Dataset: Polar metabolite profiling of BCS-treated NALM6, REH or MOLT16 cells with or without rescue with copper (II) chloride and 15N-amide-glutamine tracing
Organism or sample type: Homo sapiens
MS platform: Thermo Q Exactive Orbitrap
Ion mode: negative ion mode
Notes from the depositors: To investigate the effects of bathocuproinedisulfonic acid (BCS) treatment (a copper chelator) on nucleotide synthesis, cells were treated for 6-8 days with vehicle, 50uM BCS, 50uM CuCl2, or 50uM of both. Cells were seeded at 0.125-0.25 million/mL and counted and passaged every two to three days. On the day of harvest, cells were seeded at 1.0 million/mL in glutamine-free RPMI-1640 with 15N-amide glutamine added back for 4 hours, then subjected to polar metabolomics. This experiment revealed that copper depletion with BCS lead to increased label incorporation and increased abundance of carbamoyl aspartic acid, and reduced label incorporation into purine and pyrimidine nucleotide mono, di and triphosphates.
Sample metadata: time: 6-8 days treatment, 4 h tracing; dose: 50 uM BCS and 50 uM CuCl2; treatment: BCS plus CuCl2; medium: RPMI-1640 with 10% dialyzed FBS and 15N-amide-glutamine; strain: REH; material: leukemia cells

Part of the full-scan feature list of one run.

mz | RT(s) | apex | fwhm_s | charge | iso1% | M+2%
197.978 | 592 | 3.4e5 | 10 | - | - | -
153.032 | 592 | 2.6e5 | 23 | - | - | -
304.079 | 592 | 2.5e5 | 7 | - | - | -
260.072 | 592 | 2.2e5 | 11 | - | - | -
308.069 | 592 | 2.1e5 | 15 | - | - | -
151.995 | 592 | 2.0e5 | 20 | - | - | -
256.237 | 592 | 1.7e5 | 16 | - | - | -
502.757 | 592 | 1.6e5 | 12 | - | - | -
327.048 | 594 | 1.1e6 | 17 | - | - | -
320.063 | 594 | 2.1e6 | 46 | - | - | -
335.063 | 594 | 5.2e5 | 19 | - | - | -
197.058 | 594 | 4.1e5 | 15 | - | - | -
154.998 | 594 | 3.6e5 | 12 | - | - | -
229.959 | 594 | 2.3e5 | 21 | - | - | -
558.065 | 594 | 2.3e5 | 13 | - | - | -
369.021 | 594 | 1.8e5 | 4 | - | - | -
459.066 | 594 | 1.5e5 | 13 | - | - | -
169.063 | 594 | 1.5e5 | 12 | - | - | -
124.000 | 595 | 2.2e6 | 19 | - | - | -
144.032 | 595 | 4.0e5 | 23 | - | - | -
453.089 | 595 | 3.0e5 | 16 | - | - | -
286.051 | 595 | 2.5e5 | 10 | - | - | -
125.767 | 595 | 2.0e5 | 7 | - | - | -
154.995 | 595 | 1.8e5 | 10 | - | - | -
350.046 | 595 | 1.6e5 | 9 | - | - | -
394.064 | 595 | 1.6e5 | 22 | - | - | -
675.070 | 597 | 1.5e6 | 9 | 1 | 26 | -
343.021 | 597 | 5.3e5 | 10 | - | - | -
569.013 | 597 | 2.7e5 | 9 | 1 | 29 | -
251.025 | 597 | 2.2e6 | 12 | 2 | 23 | -
525.038 | 597 | 9.8e5 | 15 | 1 | 23 | -
71.014 | 597 | 7.3e5 | 9 | - | - | -
78.959 | 597 | 6.1e5 | 22 | - | - | -
508.054 | 597 | 4.9e5 | 13 | - | - | -
477.072 | 597 | 4.8e5 | 17 | 1 | 14 | -
126.021 | 597 | 4.5e5 | 38 | - | - | -
304.043 | 597 | 3.1e5 | 10 | - | - | -
108.005 | 597 | 2.9e5 | 32 | - | - | -
129.032 | 597 | 2.8e5 | 36 | - | - | -
433.084 | 597 | 2.7e5 | 15 | - | - | -
196.063 | 597 | 2.4e5 | 19 | - | - | -
717.065 | 597 | 2.2e5 | 9 | - | - | -
153.068 | 597 | 2.2e5 | 15 | - | - | -
200.987 | 597 | 2.2e5 | 25 | - | - | -
334.126 | 597 | 2.0e5 | 11 | - | - | -
363.034 | 598 | 2.3e6 | 13 | 1 | 14 | -
291.084 | 598 | 1.4e6 | 13 | 1 | 13 | -
259.058 | 598 | 6.1e5 | 13 | 1 | 13 | -
247.094 | 598 | 6.0e5 | 15 | - | - | -
151.053 | 598 | 5.0e5 | 22 | - | - | -
179.047 | 598 | 4.2e5 | 16 | - | - | -
142.052 | 598 | 4.0e5 | 16 | - | - | -
979.131 | 598 | 4.0e5 | 15 | - | - | -
338.074 | 598 | 3.7e5 | 40 | - | - | -
114.021 | 598 | 3.7e5 | 22 | - | - | -
217.036 | 598 | 3.4e5 | 59 | - | - | -
119.000 | 598 | 2.8e5 | 10 | - | - | -
172.063 | 598 | 2.7e5 | 22 | - | - | -
304.080 | 598 | 2.0e5 | 4 | - | - | -
192.989 | 598 | 1.9e5 | 12 | - | - | -
677.069 | 598 | 1.8e5 | 9 | - | - | -
121.042 | 598 | 1.7e5 | 16 | - | - | -
134.049 | 598 | 1.7e5 | 13 | - | - | -
362.054 | 599 | 1.6e5 | 15 | - | - | -
335.044 | 600 | 9.5e5 | 4 | 1 | 15 | -
319.031 | 600 | 8.8e5 | 15 | - | - | -
193.063 | 600 | 4.1e5 | 15 | - | - | -
199.992 | 600 | 3.9e5 | 29 | - | - | -
175.037 | 600 | 3.7e5 | 17 | - | - | -
380.052 | 600 | 3.5e5 | 3 | - | - | -
373.040 | 600 | 3.5e5 | 3 | - | - | -
242.177 | 600 | 3.4e5 | 19 | - | - | -
191.012 | 600 | 2.7e5 | 12 | - | - | -
334.047 | 600 | 2.7e5 | 4 | - | - | -
414.070 | 600 | 2.5e5 | 20 | - | - | -
166.062 | 600 | 2.1e5 | 19 | - | - | -
697.053 | 600 | 1.9e5 | 10 | 1 | 36 | -
142.016 | 600 | 1.9e5 | 17 | - | - | -
383.065 | 600 | 1.7e5 | 4 | - | - | -
378.049 | 600 | 1.7e5 | 4 | - | - | -
647.081 | 600 | 1.6e5 | 12 | - | - | -
380.065 | 601 | 3.1e5 | 4 | - | - | -
570.998 | 601 | 2.6e5 | 3 | - | - | -
385.016 | 601 | 2.6e5 | 9 | - | - | -
566.981 | 601 | 2.1e5 | 4 | - | - | -
318.047 | 601 | 1.8e5 | 29 | - | - | -
213.003 | 601 | 5.0e5 | 15 | - | - | -
124.042 | 601 | 4.0e5 | 20 | - | - | -
199.026 | 601 | 4.0e5 | 19 | - | - | -
341.046 | 601 | 3.4e5 | 11 | 1 | 12 | -
96.978 | 601 | 3.2e5 | 39 | - | - | -
477.063 | 601 | 2.9e5 | 9 | - | - | -
172.959 | 601 | 2.0e5 | 10 | - | - | -
234.026 | 601 | 1.6e5 | 9 | - | - | -
263.041 | 602 | 2.7e5 | 26 | - | - | -
476.071 | 603 | 1.8e6 | 17 | - | - | -
275.042 | 603 | 1.2e6 | 21 | 1 | 14 | -
274.058 | 603 | 8.4e5 | 24 | 1 | 11 | -
189.053 | 603 | 7.9e5 | 35 | - | - | -
446.034 | 603 | 6.9e5 | 11 | - | - | -
